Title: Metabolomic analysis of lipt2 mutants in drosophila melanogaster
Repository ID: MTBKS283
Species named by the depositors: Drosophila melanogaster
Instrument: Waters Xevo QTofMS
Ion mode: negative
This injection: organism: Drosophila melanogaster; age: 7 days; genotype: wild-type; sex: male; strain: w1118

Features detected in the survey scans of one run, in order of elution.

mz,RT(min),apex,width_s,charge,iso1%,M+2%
208.998,17.32,1.1e0,4,-,-,-
299.005,17.35,7.1e0,7,-,-,-
207.004,17.35,4.1e0,6,-,-,-
284.994,17.38,5.1e0,6,-,-,-
128.958,17.43,1.1e1,15,-,-,-
179.014,17.43,9.1e0,8,-,-,-
142.018,17.43,8.4e0,6,-,-,-
116.933,17.52,1.0e1,6,-,-,-
299.012,17.56,7.1e0,3,-,-,-
125.042,17.56,3.0e0,5,-,-,-
142.020,17.60,7.1e0,6,-,-,-
207.006,17.62,4.1e0,4,-,-,-
174.961,17.66,4.3e0,4,-,-,-
128.962,17.71,7.1e0,14,-,-,-
118.921,17.72,6.1e0,6,-,-,-
182.965,17.74,5.1e0,3,-,-,-
102.959,17.79,5.1e0,5,-,-,-
91.004,17.80,3.0e0,8,-,-,-
105.016,17.81,4.1e0,5,-,-,-
142.022,17.84,8.1e0,7,-,-,-
72.941,17.84,8.1e0,3,-,-,-
201.030,17.84,5.1e0,3,-,-,-
158.986,17.87,1.2e1,8,-,-,-
242.962,17.87,7.1e0,4,-,-,-
299.014,17.90,5.1e0,5,-,-,-
187.007,17.91,2.0e0,5,-,-,-
188.971,17.92,8.0e0,10,-,-,-
128.961,17.98,4.4e0,13,-,-,-
155.005,18.00,4.1e0,7,-,-,-
125.048,18.00,2.0e0,8,-,-,-
89.024,18.05,5.1e0,6,-,-,-
242.968,18.10,1.3e1,8,-,-,-
142.018,18.12,8.1e0,8,-,-,-
218.003,18.14,7.1e0,5,-,-,-
188.974,18.14,5.1e0,5,-,-,-
154.999,18.16,2.0e0,5,-,-,-
242.967,18.19,8.1e0,4,-,-,-
172.835,18.21,6.1e0,4,-,-,-
223.021,18.22,4.1e0,5,-,-,-
201.027,18.24,4.1e0,7,-,-,-
105.015,18.24,2.0e0,7,-,-,-
128.001,18.28,5.1e0,3,-,-,-
60.020,18.29,4.1e0,6,-,-,-
184.958,18.33,2.0e0,6,-,-,-
187.015,18.34,2.0e0,5,-,-,-
201.018,18.40,4.1e0,6,-,-,-
144.975,18.41,3.0e0,6,-,-,-
158.992,18.43,5.8e0,3,-,-,-
89.024,18.44,5.1e0,6,-,-,-
242.966,18.47,1.1e1,4,-,-,-
96.965,18.62,4.1e0,4,-,-,-
142.019,18.64,7.1e0,4,-,-,-
128.962,18.64,7.1e0,11,-,-,-
60.016,18.64,4.9e0,6,-,-,-
242.966,18.65,8.1e0,4,-,-,-
142.975,18.75,1.4e1,5,-,-,-
91.004,18.77,4.1e0,8,-,-,-
102.955,18.77,3.0e0,4,-,-,-
219.005,18.78,4.1e0,3,-,-,-
142.020,18.80,8.4e0,8,-,-,-
105.021,18.84,3.0e0,10,-,-,-
96.965,18.89,3.0e0,4,-,-,-
128.000,18.90,4.1e0,5,-,-,-
61.021,18.96,2.0e0,8,-,-,-
142.973,18.97,1.4e1,12,-,-,-
188.971,18.97,1.1e1,4,-,-,-
89.020,18.97,3.0e0,8,-,-,-
242.967,19.00,7.9e0,4,-,-,-
244.966,19.03,7.1e0,6,-,-,-
60.018,19.04,5.1e0,10,-,-,-
102.954,19.06,4.1e0,8,-,-,-
128.962,19.11,6.1e0,12,-,-,-
142.021,19.14,1.4e1,7,-,-,-
218.010,19.19,8.1e0,7,-,-,-
188.971,19.20,1.0e1,9,-,-,-
158.994,19.21,7.1e0,6,-,-,-
157.130,19.21,2.0e0,6,-,-,-
60.017,19.24,7.2e0,10,-,-,-
242.966,19.26,6.0e0,5,-,-,-
240.969,19.39,1.4e1,4,-,-,-
116.927,19.39,5.2e0,6,-,-,-
192.958,19.39,4.1e0,3,-,-,-
142.017,19.40,9.1e0,10,-,-,-
284.991,19.42,4.1e0,4,-,-,-
240.974,19.46,1.3e1,4,-,-,-
168.840,19.46,3.0e0,5,-,-,-
144.977,19.48,3.9e0,4,-,-,-
60.017,19.50,5.1e0,17,-,-,-
174.957,19.54,3.0e0,5,-,-,-
218.010,19.57,7.1e0,6,-,-,-
242.964,19.59,1.2e1,10,-,-,-
128.956,19.60,6.1e0,5,-,-,-
244.971,19.73,5.1e0,2,-,-,-
116.969,19.78,3.0e0,6,-,-,-
192.958,19.83,3.0e0,5,-,-,-
142.021,19.87,1.2e1,7,-,-,-
188.977,19.88,1.0e1,6,-,-,-
226.948,19.90,3.0e0,4,-,-,-
60.016,19.91,6.1e0,8,-,-,-
116.974,19.94,3.0e0,4,-,-,-
